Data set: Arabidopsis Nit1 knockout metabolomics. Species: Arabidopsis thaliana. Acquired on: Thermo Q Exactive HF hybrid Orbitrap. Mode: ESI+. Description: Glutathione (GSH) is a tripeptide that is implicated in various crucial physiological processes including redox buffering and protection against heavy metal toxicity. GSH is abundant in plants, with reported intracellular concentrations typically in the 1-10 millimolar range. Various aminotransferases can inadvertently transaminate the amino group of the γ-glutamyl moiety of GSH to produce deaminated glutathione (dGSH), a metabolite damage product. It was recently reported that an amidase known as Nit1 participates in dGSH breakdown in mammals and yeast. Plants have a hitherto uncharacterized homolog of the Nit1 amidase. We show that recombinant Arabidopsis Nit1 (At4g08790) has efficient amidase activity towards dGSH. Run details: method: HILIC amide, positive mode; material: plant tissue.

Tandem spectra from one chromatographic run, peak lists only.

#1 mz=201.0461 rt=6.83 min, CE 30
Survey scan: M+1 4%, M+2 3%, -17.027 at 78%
69.0788 88
73.9417 106
111.8822 86
201.0455 999

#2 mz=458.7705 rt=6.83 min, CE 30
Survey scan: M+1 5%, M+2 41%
122.9246 999
206.8862 584
290.8474 65

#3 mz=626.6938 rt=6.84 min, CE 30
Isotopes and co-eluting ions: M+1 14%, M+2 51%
122.9247 999
206.8862 856
290.8475 636

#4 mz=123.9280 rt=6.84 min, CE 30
96.0443 999
107.8866 790
116.1342 697

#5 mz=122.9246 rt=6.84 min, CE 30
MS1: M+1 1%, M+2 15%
67.5046 767
81.2550 764
108.0740 999

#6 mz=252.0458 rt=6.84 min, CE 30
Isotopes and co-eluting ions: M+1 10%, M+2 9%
51.8917 561
70.7099 625
219.9754 999

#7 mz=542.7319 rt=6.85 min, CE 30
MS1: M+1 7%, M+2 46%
122.9246 999
206.8862 770
290.8475 231

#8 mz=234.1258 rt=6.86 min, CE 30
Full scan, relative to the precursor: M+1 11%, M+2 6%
113.9695 148
141.0668 166
153.8918 151
215.1389 526
234.1256 999

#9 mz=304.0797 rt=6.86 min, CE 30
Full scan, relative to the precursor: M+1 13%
51.9621 24
133.9185 26
218.7446 25
297.6742 25
304.0796 999

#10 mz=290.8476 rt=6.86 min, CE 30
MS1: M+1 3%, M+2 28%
122.9246 999
206.8863 76

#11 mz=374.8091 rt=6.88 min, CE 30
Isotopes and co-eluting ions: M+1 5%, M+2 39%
122.9247 999
206.8862 434

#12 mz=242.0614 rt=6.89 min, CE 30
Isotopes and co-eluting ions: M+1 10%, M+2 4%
56.1019 93
66.8201 98
72.8573 96
82.1855 95
141.6558 99
242.0600 999
